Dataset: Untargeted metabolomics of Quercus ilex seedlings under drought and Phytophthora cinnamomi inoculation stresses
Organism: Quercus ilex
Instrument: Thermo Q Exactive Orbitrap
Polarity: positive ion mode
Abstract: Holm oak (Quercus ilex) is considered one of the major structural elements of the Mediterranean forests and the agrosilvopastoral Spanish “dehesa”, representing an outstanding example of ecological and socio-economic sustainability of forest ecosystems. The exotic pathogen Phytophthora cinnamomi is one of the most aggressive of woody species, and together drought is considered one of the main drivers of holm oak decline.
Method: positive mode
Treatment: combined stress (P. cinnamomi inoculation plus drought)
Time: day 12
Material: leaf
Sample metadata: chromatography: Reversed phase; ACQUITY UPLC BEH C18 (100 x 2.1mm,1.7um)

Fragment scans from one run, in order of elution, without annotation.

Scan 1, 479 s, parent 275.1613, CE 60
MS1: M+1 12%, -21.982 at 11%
strong (>30%): 275.1621
medium (5-30%): 56.9650 67.0543 79.0545 81.0697 84.9597 91.0541 93.0699 93.8603 105.0701 119.0854 218.2222 261.1935

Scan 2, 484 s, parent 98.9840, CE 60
strong (>30%): 98.9841
weak (<5%): 62.9630 80.9735

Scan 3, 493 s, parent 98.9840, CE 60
strong (>30%): 98.9841
weak (<5%): 62.9630 80.9735

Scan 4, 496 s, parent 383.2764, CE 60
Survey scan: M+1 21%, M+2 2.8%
strong (>30%): 383.2766
weak (<5%): 91.4514 95.8182 353.2646 364.1606

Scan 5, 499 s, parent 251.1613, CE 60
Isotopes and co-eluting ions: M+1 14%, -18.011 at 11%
strong (>30%): 59.0492 190.9245 251.1622
medium (5-30%): 54.0155 56.9650 76.0159 81.0698 84.9597 91.0545 94.0255 98.9843 105.0701 117.8863 199.9461

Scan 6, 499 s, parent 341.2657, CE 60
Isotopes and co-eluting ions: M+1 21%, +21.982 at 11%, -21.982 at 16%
strong (>30%): 341.2661
medium (5-30%): 56.9650
weak (<5%): 67.0541 79.0542 81.0700 91.0537 95.0854 105.0983 169.1236 223.0276 314.6849

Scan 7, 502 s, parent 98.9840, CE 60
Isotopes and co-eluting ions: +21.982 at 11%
strong (>30%): 98.9841
weak (<5%): 62.9630 80.9735

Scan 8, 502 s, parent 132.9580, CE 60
strong (>30%): 68.9821 86.9926 105.0032 119.0189
medium (5-30%): 56.9423 59.9302 91.0239 101.0083 118.9674 123.0137

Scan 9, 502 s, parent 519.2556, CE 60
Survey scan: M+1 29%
strong (>30%): 519.2563
weak (<5%): 57.6923 57.6952 68.8374 103.2187 129.8124 136.5344 201.6977 255.6170 265.5076

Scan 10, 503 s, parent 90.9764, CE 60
strong (>30%): 59.0492 65.0387 79.0726

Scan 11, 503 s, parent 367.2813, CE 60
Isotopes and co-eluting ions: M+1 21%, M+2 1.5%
strong (>30%): 367.2818
weak (<5%): 56.9649 59.0493 59.0900 82.0163 91.0538 105.0696 201.0391

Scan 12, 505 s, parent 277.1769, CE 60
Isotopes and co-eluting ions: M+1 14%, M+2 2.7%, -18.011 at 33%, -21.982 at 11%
strong (>30%): 277.1769
medium (5-30%): 56.9651 57.0699 67.0548 71.9170 86.0099 93.0698 99.0806 107.0856 245.1525

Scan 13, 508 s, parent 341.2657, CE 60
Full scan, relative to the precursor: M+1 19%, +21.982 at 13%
strong (>30%): 341.2663
medium (5-30%): 81.0699
weak (<5%): 56.0577 56.9649 67.0543 79.0539 87.0875 105.0698 110.9566 127.0228 191.8365 193.2388 260.0636 339.2197

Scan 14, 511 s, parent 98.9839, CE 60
strong (>30%): 98.9841
weak (<5%): 62.9630 80.9735

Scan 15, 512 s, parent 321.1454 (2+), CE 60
strong (>30%): 56.9648 67.0542 79.0542 91.0542 93.0698 98.9752 107.0854 290.1467
medium (5-30%): 81.0698 84.9598 95.0490 95.0856 105.0450 116.9856 265.1120 267.0909 281.1412 312.1405

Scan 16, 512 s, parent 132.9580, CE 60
strong (>30%): 68.9821 86.9926 105.0032 119.0189
medium (5-30%): 56.9423 59.9303 91.0239 101.0083 118.9674 123.0137

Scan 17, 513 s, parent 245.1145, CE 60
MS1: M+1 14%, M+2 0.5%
strong (>30%): 245.1144
medium (5-30%): 54.0604 55.9344 70.0652 120.0802 124.9996 149.0859 156.9980 201.0243

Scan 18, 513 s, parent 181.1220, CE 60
strong (>30%): 84.9596
medium (5-30%): 56.9649 102.9701

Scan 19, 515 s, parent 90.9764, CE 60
strong (>30%): 55.9317 65.0386 75.9099

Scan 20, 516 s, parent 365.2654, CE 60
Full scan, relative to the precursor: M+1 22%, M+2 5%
strong (>30%): 365.2658
weak (<5%): 57.9402 79.0544 93.9524 218.8680

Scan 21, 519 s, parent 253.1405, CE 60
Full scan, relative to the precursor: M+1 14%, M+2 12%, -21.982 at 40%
strong (>30%): 57.0701 62.9536 67.0541 95.0854 179.1065 253.1412
medium (5-30%): 56.9650 91.0544 98.9845 105.0699

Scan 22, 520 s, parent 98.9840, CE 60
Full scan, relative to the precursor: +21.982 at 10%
strong (>30%): 98.9841
weak (<5%): 62.9629 80.9734

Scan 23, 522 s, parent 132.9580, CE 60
strong (>30%): 68.9821 86.9926 105.0032 119.0189
medium (5-30%): 56.9423 59.9302 91.0239 101.0082 123.0137
weak (<5%): 118.9673

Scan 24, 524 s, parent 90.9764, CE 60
strong (>30%): 59.0494 62.9820 65.0387

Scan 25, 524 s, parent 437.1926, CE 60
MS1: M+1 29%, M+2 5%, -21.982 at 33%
strong (>30%): 437.1934
weak (<5%): 303.1201

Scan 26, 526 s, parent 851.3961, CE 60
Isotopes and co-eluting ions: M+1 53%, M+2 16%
strong (>30%): 437.1934
medium (5-30%): 438.1964

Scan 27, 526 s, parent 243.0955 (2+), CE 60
strong (>30%): 56.9649 91.0542 98.9752 107.0854 135.0803 169.0514
medium (5-30%): 84.9596 105.0698 110.9753 114.0331 116.9858 119.0855 123.0384 128.9858 158.9960 160.0462 173.0123 178.0565

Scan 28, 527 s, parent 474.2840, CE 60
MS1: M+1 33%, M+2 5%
strong (>30%): 60.0808

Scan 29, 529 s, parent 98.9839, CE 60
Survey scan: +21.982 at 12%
strong (>30%): 98.9841
weak (<5%): 62.9630 80.9734

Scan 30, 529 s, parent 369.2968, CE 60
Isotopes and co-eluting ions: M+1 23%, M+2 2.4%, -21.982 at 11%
strong (>30%): 369.2972
weak (<5%): 92.3236

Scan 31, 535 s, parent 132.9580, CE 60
strong (>30%): 68.9821 86.9926 105.0032 119.0188
medium (5-30%): 56.9423 59.9302 91.0239 101.0082 118.9674 123.0137

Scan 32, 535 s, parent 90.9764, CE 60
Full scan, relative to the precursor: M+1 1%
strong (>30%): 58.9607 59.0493 62.9819 65.0388 72.9312

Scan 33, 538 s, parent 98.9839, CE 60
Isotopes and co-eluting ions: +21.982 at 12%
strong (>30%): 98.9841
weak (<5%): 62.9630 80.9735

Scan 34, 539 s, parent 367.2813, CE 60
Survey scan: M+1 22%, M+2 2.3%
strong (>30%): 367.2817
weak (<5%): 127.9840 182.1440 218.9695 337.2677

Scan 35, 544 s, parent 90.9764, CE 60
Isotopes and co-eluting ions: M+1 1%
strong (>30%): 59.0494 60.0309 62.9819 65.0386

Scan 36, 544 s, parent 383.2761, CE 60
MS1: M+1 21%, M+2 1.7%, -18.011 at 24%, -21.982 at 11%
strong (>30%): 383.2765
weak (<5%): 85.0286 85.0650 153.0428 349.8283

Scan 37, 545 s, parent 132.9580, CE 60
strong (>30%): 68.9821 86.9926 105.0032 119.0188
medium (5-30%): 56.9423 59.9302 91.0239 101.0083 123.0137

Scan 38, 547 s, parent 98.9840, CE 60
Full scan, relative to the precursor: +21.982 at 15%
strong (>30%): 98.9841
weak (<5%): 62.9630 80.9735

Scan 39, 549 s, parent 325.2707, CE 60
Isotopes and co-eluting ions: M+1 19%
strong (>30%): 325.2708
weak (<5%): 56.9650 73.8907 81.0704 84.9597

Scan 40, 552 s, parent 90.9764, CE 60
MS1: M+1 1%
strong (>30%): 59.0493 62.9819 65.0387 66.8836

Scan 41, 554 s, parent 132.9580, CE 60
strong (>30%): 68.9821 86.9926 105.0032 119.0188
medium (5-30%): 56.9423 59.9302 91.0239 101.0082 123.0137
weak (<5%): 118.9672

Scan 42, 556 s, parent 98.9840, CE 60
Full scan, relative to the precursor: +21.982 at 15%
strong (>30%): 98.9841
weak (<5%): 62.9630 80.9735

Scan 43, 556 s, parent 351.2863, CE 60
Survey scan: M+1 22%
strong (>30%): 351.2867
weak (<5%): 67.0540 79.0542 91.0540 91.0716 93.0701 105.0724 133.1025 135.1169 171.1205 176.7873 243.0985 276.0332

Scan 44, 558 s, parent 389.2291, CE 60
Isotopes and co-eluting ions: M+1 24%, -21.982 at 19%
strong (>30%): 389.2274
medium (5-30%): 68.9282 358.0627 363.0551

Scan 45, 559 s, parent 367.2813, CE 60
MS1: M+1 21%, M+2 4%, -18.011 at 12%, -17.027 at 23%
strong (>30%): 367.2815
weak (<5%): 59.0492 79.0541 91.0541 116.0872 147.8669 170.1089 171.9012 335.2182

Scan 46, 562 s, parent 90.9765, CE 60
strong (>30%): 58.9607 59.0492 62.9817 65.0384 76.0806

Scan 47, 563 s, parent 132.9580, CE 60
strong (>30%): 68.9821 86.9927 105.0032 119.0189
medium (5-30%): 56.9423 91.0239 101.0084 123.0138
weak (<5%): 59.9302

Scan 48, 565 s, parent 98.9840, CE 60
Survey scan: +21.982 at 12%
strong (>30%): 98.9841
weak (<5%): 62.9629 80.9735

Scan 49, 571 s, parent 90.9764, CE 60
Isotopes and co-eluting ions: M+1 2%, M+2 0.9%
strong (>30%): 65.0385
medium (5-30%): 59.0492
weak (<5%): 62.9819

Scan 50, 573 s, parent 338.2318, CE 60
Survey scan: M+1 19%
strong (>30%): 60.0808

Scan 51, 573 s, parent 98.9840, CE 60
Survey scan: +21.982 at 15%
strong (>30%): 98.9841
weak (<5%): 62.9629 80.9734

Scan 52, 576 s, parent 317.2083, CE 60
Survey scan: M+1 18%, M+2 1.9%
strong (>30%): 317.2077
medium (5-30%): 57.0699 84.9599 91.0541 98.0029 102.9356 114.1446

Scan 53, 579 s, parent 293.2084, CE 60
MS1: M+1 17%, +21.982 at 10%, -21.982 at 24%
strong (>30%): 84.9600 293.2084
medium (5-30%): 54.9735 67.0545 79.0543 81.0702 93.0700 95.0861 105.0705 109.1016 123.0243 272.2913

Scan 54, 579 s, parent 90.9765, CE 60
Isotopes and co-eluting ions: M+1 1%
strong (>30%): 59.0493 62.9818 65.0386
medium (5-30%): 56.9002

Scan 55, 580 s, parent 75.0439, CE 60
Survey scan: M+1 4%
strong (>30%): 75.0440
medium (5-30%): 75.0997

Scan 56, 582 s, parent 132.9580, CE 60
strong (>30%): 68.9821 86.9926 105.0032 119.0188
medium (5-30%): 56.9423 91.0240 101.0082 123.0138
weak (<5%): 59.9303

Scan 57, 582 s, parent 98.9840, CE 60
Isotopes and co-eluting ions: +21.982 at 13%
strong (>30%): 98.9841
weak (<5%): 62.9630 80.9735

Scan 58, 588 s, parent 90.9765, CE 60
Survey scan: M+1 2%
strong (>30%): 59.0494 62.9818 65.0386
medium (5-30%): 58.9607

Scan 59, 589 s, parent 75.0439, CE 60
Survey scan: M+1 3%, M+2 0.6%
strong (>30%): 75.0440
medium (5-30%): 75.0997

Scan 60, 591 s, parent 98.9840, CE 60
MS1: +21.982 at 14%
strong (>30%): 98.9841
weak (<5%): 62.9631 80.9735
